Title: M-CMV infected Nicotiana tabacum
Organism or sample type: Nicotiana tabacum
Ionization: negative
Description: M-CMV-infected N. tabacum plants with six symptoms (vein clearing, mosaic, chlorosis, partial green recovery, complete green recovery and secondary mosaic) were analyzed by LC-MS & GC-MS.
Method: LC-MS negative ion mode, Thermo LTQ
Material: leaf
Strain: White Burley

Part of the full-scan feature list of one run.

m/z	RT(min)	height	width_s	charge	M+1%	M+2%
403.0	0.69	7.1e3	4	-	-	-
144.2	0.69	6.7e3	2	-	-	-
207.9	0.70	2.5e4	2	-	-	-
151.1	0.70	1.3e4	3	-	-	-
242.1	0.71	4.6e4	4	1	10	-
87.0	0.71	3.5e4	3	-	-	-
278.9	0.71	2.1e4	4	-	-	-
88.1	0.71	1.5e4	5	-	-	-
129.0	0.71	1.2e4	10	-	-	-
364.1	0.71	1.5e4	2	-	-	-
128.1	0.71	6.9e3	3	-	-	-
218.9	0.72	8.2e3	13	-	-	-
135.0	0.73	7.0e4	3	-	-	-
91.0	0.73	3.4e4	4	-	-	-
260.8	0.73	2.8e4	7	-	-	-
119.0	0.73	2.1e4	23	-	-	-
154.1	0.73	1.4e4	3	1	19	13
134.1	0.73	9.3e3	7	-	-	-
153.0	0.73	8.6e3	4	-	-	-
360.6	0.73	7.1e3	6	-	-	-
298.9	0.73	6.7e3	4	-	-	-
160.9	0.74	1.2e5	7	-	-	-
355.2	0.74	1.1e4	3	-	-	-
200.9	0.74	8.4e3	8	-	-	-
189.1	0.74	6.4e3	2	-	-	-
114.1	0.75	1.5e4	2	-	-	-
415.3	0.75	8.8e4	2	1	16	5
453.2	0.75	2.2e4	2	1	21	15
259.0	0.75	1.2e4	2	-	-	-
437.1	0.75	1.1e4	2	1	38	25
253.1	0.76	4.2e4	2	1	20	-
160.3	0.76	2.3e4	2	-	-	-
158.0	0.78	1.3e4	3	-	-	-
284.1	0.78	7.8e3	3	-	-	-
188.1	0.81	7.4e3	3	-	-	-
173.1	0.82	1.4e4	2	-	-	-
222.7	0.83	3.0e4	21	-	-	-
116.1	0.86	4.0e4	3	-	-	-
311.0	0.88	9.9e3	2	1	16	-
174.1	0.89	8.1e3	2	-	-	-
236.6	0.89	6.1e3	18	1	26	-
304.0	0.91	6.4e3	2	1	13	-
329.1	0.95	1.6e4	2	1	17	5
222.2	1.01	6.4e3	3	-	-	-
197.0	1.03	1.7e4	3	1	21	-
395.1	1.03	1.7e4	1	1	15	8
151.0	1.07	3.8e5	2	1	7	5
209.0	1.07	1.7e4	3	1	23	22
343.0	1.07	1.1e4	2	1	15	27
312.6	1.07	9.1e3	3	1	11	12
268.9	1.07	7.8e3	3	-	-	-
279.0	1.12	8.0e3	1	1	15	-
218.1	1.18	1.5e5	1	1	11	5
246.9	1.18	3.7e4	1	1	11	-
309.1	1.18	1.3e4	2	1	15	-
168.0	1.19	4.8e4	2	1	11	8
180.0	1.23	1.8e4	5	1	17	-
150.1	1.24	1.2e4	4	-	-	-
187.1	1.25	3.3e4	2	1	11	-
242.1	1.26	1.1e4	3	-	-	-
244.0	1.28	3.2e4	2	1	14	7
121.2	1.28	1.5e4	3	-	-	-
297.1	1.28	9.5e3	2	1	17	-
500.1	1.33	6.3e3	3	1	15	7
329.0	1.34	2.8e4	1	1	15	3
243.0	1.37	4.3e5	2	1	11	2
315.1	1.37	1.2e5	2	1	14	3
487.0	1.37	3.3e4	1	-	-	-
558.9	1.37	2.2e4	1	1	22	-
304.9	1.37	1.3e4	2	-	-	-
111.0	1.37	1.2e4	2	-	-	-
286.6	1.37	1.1e4	1	1	11	-
289.0	1.37	6.1e3	2	1	22	27
306.0	1.38	2.2e4	2	1	28	13
279.0	1.38	1.6e4	2	1	10	-
377.1	1.38	1.4e4	2	1	20	7
281.1	1.38	6.7e3	2	-	-	-
133.0	1.39	6.9e5	2	1	7	-
194.8	1.39	8.4e3	2	-	-	-
191.0	1.39	7.4e3	3	-	-	-
130.1	1.39	1.0e5	2	1	9	-
341.1	1.42	7.2e3	2	1	19	-
218.1	1.43	1.0e5	2	1	11	2
237.0	1.43	2.1e4	2	1	6	-
315.1	1.43	1.0e4	2	-	-	-
346.1	1.46	9.1e3	1	1	20	-
242.9	1.46	5.5e4	2	1	11	7
166.0	1.47	9.6e3	2	-	-	-
216.1	1.47	8.1e3	2	1	19	-
301.2	1.48	6.8e3	2	1	20	10
352.9	1.50	1.1e4	2	1	17	8
285.2	1.51	6.5e3	1	1	20	-
515.2	1.54	8.1e3	2	1	24	7
501.1	1.55	7.0e3	1	1	22	15
285.1	1.57	8.0e3	2	1	14	-
385.2	1.58	4.4e4	2	1	17	4
138.0	1.58	1.4e4	2	-	-	-
134.0	1.60	2.8e5	2	1	8	-
299.0	1.60	4.0e4	2	-	-	-
196.9	1.60	2.3e4	2	1	8	-
